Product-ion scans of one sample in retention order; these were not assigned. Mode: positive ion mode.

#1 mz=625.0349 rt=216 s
393.9699 [2]
413.9771 [1]
415.9720 [1]
455.9862 [2]
475.9930 [2]
477.9891 [4]
540.0067 [12]
541.0077 [1]
558.0180 [4]
622.0292 [100]
623.0317 [18]

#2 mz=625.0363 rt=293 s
393.9695 [2]
413.9768 [2]
415.9709 [2]
455.9872 [2]
475.9936 [2]
477.9898 [5]
540.0056 [11]
541.0089 [2]
558.0164 [4]
622.0291 [100]
623.0325 [17]

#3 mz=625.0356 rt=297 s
331.9532 [1]
351.9588 [1]
393.9699 [3]
413.9764 [2]
415.9714 [2]
455.9869 [2]
475.9921 [3]
477.9893 [5]
540.0062 [12]
541.0073 [1]
558.0161 [4]
622.0291 [100]
623.0320 [17]

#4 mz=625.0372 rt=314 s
393.9698 [2]
413.9770 [1]
415.9720 [1]
455.9871 [2]
475.9928 [2]
477.9892 [4]
540.0057 [11]
541.0065 [2]
558.0173 [4]
622.0289 [100]
623.0318 [18]

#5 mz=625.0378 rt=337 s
331.9532 [1]
393.9691 [3]
413.9761 [2]
415.9717 [2]
455.9881 [2]
475.9939 [3]
477.9888 [4]
540.0060 [12]
541.0087 [2]
558.0159 [4]
622.0286 [100]
623.0319 [17]

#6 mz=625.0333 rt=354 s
331.9514 [1]
351.9593 [1]
393.9708 [2]
413.9751 [2]
415.9712 [2]
455.9870 [2]
475.9933 [2]
477.9882 [4]
540.0057 [11]
541.0092 [1]
558.0159 [3]
622.0289 [100]
623.0319 [18]

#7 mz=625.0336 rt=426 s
331.9534 [1]
393.9691 [2]
413.9759 [2]
415.9725 [2]
455.9858 [2]
475.9942 [3]
477.9890 [4]
540.0060 [11]
541.0068 [1]
558.0172 [4]
622.0288 [100]
623.0319 [18]

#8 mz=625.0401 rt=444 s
331.9521 [1]
393.9695 [2]
413.9743 [1]
415.9724 [2]
455.9872 [2]
475.9932 [2]
477.9893 [4]
540.0064 [11]
541.0082 [1]
558.0171 [4]
622.0291 [100]
623.0323 [17]

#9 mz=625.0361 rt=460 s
331.9522 [1]
393.9699 [2]
413.9775 [2]
415.9708 [1]
455.9873 [2]
475.9927 [3]
477.9882 [4]
540.0051 [11]
541.0089 [1]
558.0167 [4]
622.0289 [100]
623.0316 [18]

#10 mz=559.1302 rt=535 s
223.0615 [7]
224.0642 [5]
225.0443 [5]
225.0599 [5]
283.0491 [3]
299.0637 [3]
301.0612 [5]
302.0661 [4]
355.0675 [5]
356.0715 [4]
357.0683 [14]
358.0617 [3]
361.0263 [3]
559.1315 [100]

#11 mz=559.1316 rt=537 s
223.0621 [7]
224.0657 [4]
225.0444 [6]
226.0435 [3]
283.0486 [3]
287.0099 [4]
299.0605 [3]
300.0615 [3]
301.0561 [6]
355.0713 [3]
356.0653 [3]
357.0685 [10]
358.0635 [3]
559.1314 [100]

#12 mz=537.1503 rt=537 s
223.0625 [54]
224.0659 [14]
225.0424 [35]
266.9990 [18]
281.0522 [13]
285.0090 [60]
286.0062 [14]
297.0839 [12]
299.0629 [47]
300.0605 [14]
355.0703 [100]
356.0697 [24]
357.0656 [14]
371.0995 [13]

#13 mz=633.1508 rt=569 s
223.0630 [7]
224.0675 [3]
225.0499 [4]
285.0061 [4]
286.0063 [3]
287.0078 [3]
299.0647 [5]
301.0594 [7]
355.0699 [9]
356.0703 [9]
357.0678 [15]
358.0640 [5]
360.0261 [3]
633.1501 [100]

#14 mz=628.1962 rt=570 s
223.0630 [59]
224.0633 [12]
225.0432 [18]
266.9997 [10]
281.0501 [12]
285.0091 [32]
297.0801 [10]
299.0612 [47]
300.0633 [12]
355.0689 [100]
356.0701 [39]
357.0688 [25]
359.0285 [26]
371.1010 [25]

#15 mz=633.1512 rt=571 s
223.0623 [9]
225.0538 [4]
285.0082 [4]
287.0079 [5]
299.0618 [4]
300.0619 [3]
301.0600 [6]
355.0696 [7]
356.0699 [7]
357.0673 [14]
358.0663 [4]
361.0275 [4]
373.0970 [3]
633.1506 [100]

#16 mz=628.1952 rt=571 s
223.0628 [59]
224.0638 [12]
225.0427 [20]
281.0504 [15]
285.0085 [36]
299.0604 [50]
300.0614 [13]
355.0700 [100]
356.0707 [38]
357.0679 [24]
359.0282 [26]
371.0997 [21]
372.1025 [9]
429.0909 [9]

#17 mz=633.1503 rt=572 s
223.0630 [13]
224.0649 [6]
225.0506 [4]
227.0396 [4]
285.0051 [5]
287.0058 [9]
299.0613 [6]
301.0601 [4]
355.0678 [8]
356.0696 [5]
357.0647 [14]
358.0641 [3]
373.1012 [4]
633.1509 [100]

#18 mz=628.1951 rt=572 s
223.0624 [50]
224.0643 [12]
225.0431 [21]
281.0497 [14]
285.0093 [35]
286.0089 [11]
299.0595 [53]
300.0628 [15]
355.0697 [100]
356.0693 [30]
357.0698 [12]
359.0270 [22]
371.0980 [21]
429.0890 [13]

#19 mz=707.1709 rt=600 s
223.0625 [6]
299.0614 [4]
301.0607 [5]
355.0706 [5]
356.0700 [6]
357.0656 [8]
358.0668 [3]
359.0294 [5]
360.0319 [3]
361.0290 [4]
371.1034 [4]
373.1018 [3]
431.0888 [4]
707.1693 [100]

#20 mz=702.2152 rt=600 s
223.0627 [42]
225.0428 [16]
281.0516 [15]
285.0090 [25]
299.0606 [45]
300.0624 [13]
355.0693 [100]
356.0712 [31]
357.0684 [23]
359.0278 [47]
371.0998 [24]
372.1002 [13]
429.0888 [24]
430.0872 [11]

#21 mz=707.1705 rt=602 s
223.0629 [4]
225.0445 [3]
285.0099 [2]
287.0078 [4]
299.0612 [5]
300.0618 [3]
301.0610 [5]
355.0682 [6]
356.0707 [7]
357.0668 [11]
361.0259 [4]
373.0960 [3]
431.0878 [2]
707.1701 [100]

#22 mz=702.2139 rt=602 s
223.0618 [41]
225.0423 [19]
281.0498 [16]
285.0089 [32]
299.0606 [53]
300.0625 [11]
341.0169 [12]
355.0696 [100]
356.0701 [36]
357.0668 [23]
359.0280 [46]
361.0228 [10]
371.1009 [26]
429.0879 [21]

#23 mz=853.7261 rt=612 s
184.0748 [5]
190.8997 [5]
575.5020 [4]
577.5217 [6]
597.4905 [11]
601.5145 [4]
853.7275 [100]

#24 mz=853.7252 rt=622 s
184.0706 [8]
549.4887 [6]
551.5032 [4]
552.5009 [5]
573.4804 [5]
574.4897 [4]
575.5119 [8]
576.5079 [5]
597.4822 [8]
853.7277 [100]

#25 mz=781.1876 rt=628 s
184.0716 [5]
223.0612 [7]
224.0626 [4]
281.0506 [5]
285.0110 [8]
299.0594 [6]
300.0638 [4]
355.0670 [12]
356.0681 [11]
357.0680 [14]
358.0669 [5]
359.0271 [6]
361.0285 [6]
781.1866 [100]

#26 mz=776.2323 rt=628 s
223.0632 [23]
281.0497 [14]
285.0060 [16]
297.0824 [13]
299.0630 [43]
300.0590 [14]
355.0690 [100]
356.0693 [27]
357.0690 [19]
359.0284 [33]
360.0296 [15]
371.1010 [31]
372.1013 [11]
429.0888 [23]

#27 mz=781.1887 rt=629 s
223.0638 [6]
225.0593 [5]
285.0069 [5]
299.0608 [10]
300.0622 [6]
301.0606 [6]
355.0698 [15]
356.0703 [10]
357.0674 [17]
359.0286 [7]
360.0291 [5]
361.0280 [6]
431.0890 [6]
781.1890 [100]

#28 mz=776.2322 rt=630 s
223.0634 [33]
225.0406 [15]
285.0099 [23]
297.0814 [14]
299.0607 [45]
300.0617 [15]
355.0702 [100]
356.0703 [41]
357.0678 [24]
359.0280 [38]
360.0299 [18]
371.1001 [39]
372.1017 [12]
429.0892 [28]

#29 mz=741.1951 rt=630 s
149.0433 [41]
167.0560 [28]
225.0439 [27]
239.0950 [27]
281.0504 [22]
299.0607 [100]
300.0602 [30]
301.0608 [16]
341.0197 [20]
344.9783 [21]
355.0673 [24]
359.0267 [54]
360.0258 [15]
415.0350 [34]

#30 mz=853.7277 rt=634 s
184.0757 [5]
551.5096 [5]
575.5045 [7]
576.5067 [7]
597.4834 [12]
598.4858 [4]
850.6149 [6]
851.6034 [4]
853.7247 [100]

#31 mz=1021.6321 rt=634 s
195.0898 [4]
307.2633 [2]
573.4825 [2]
575.5038 [4]
597.4957 [5]
853.6004 [2]
853.7261 [100]
854.7300 [57]
855.7360 [21]
856.7287 [3]
879.7529 [4]
880.7493 [3]

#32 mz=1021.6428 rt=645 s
195.0854 [7]
576.5189 [3]
597.4786 [5]
853.7283 [100]
854.6195 [2]
854.7324 [59]
855.7357 [22]
856.7363 [4]
879.7448 [3]

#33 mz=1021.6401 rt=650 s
195.0887 [4]
575.5035 [3]
597.4872 [4]
853.7281 [100]
854.7313 [55]
855.7426 [18]
879.7394 [3]
880.7222 [3]

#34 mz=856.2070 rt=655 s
299.0614 [12]
301.0604 [7]
355.0691 [18]
356.0708 [18]
357.0689 [31]
358.0663 [10]
359.0318 [8]
360.0263 [8]
361.0256 [8]
371.1020 [7]
372.1009 [7]
373.0982 [10]
853.7266 [16]
856.2083 [100]

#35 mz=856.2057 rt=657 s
299.0593 [15]
300.0584 [10]
301.0568 [8]
355.0688 [26]
356.0705 [17]
357.0670 [25]
358.0663 [10]
359.0299 [10]
360.0244 [7]
361.0283 [12]
371.1016 [7]
373.0985 [11]
853.7252 [53]
856.2088 [100]

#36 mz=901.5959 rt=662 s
551.5129 [7]
575.5034 [18]
576.5143 [6]
577.5162 [7]
649.4130 [4]
898.7496 [5]
899.6268 [4]
899.7689 [8]
901.5985 [100]

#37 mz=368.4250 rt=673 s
324.3264 [66]
325.3242 [11]
368.4243 [100]

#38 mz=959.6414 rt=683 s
475.2891 [4]
591.3640 [3]
707.4627 [3]
957.1506 [3]
959.6400 [100]

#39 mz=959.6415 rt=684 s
417.2504 [6]
959.6411 [100]

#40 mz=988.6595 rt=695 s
853.7289 [12]
988.6597 [100]

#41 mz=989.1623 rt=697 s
117.0928 [5]
853.7365 [14]
854.7322 [5]
989.1616 [100]

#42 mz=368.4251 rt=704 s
324.3256 [45]
325.3263 [9]
368.4250 [100]

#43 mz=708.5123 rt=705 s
439.2019 [6]
495.2667 [57]
496.2686 [25]
551.3262 [89]
552.3255 [33]
553.3368 [6]
607.3929 [100]
608.4005 [35]
609.4022 [10]
663.4553 [76]
664.4580 [36]
705.4608 [6]
705.4972 [7]
708.5068 [7]

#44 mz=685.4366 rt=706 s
685.4371 [100]

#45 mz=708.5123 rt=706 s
439.1961 [6]
440.2076 [6]
495.2669 [71]
496.2694 [24]
497.2594 [4]
551.3276 [86]
552.3326 [32]
553.3375 [4]
607.3923 [100]
608.3938 [44]
609.3894 [10]
663.4534 [74]
664.4599 [31]
665.4666 [9]

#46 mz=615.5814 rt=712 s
615.5800 [100]

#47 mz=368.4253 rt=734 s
324.3226 [39]
325.3289 [15]
368.4264 [100]

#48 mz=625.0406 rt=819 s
331.9533 [1]
351.9592 [1]
393.9695 [2]
413.9769 [2]
415.9712 [2]
455.9871 [2]
475.9930 [2]
477.9890 [4]
540.0053 [11]
541.0096 [1]
558.0157 [4]
622.0291 [100]
623.0320 [18]

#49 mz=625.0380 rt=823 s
331.9537 [1]
393.9706 [2]
413.9770 [2]
415.9726 [1]
455.9876 [2]
475.9936 [2]
477.9883 [4]
540.0059 [11]
541.0095 [1]
558.0163 [4]
622.0287 [100]
623.0319 [17]

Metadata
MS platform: maXis
Sample: run type: blank; method: C18 RP-UHPLC, positive polarity, maXis Impact
Project: GFOP - Food - Plate18 fermentedLQ
Keywords: Global FoodOmics, GFOP, food, fermented, liquid, beverage
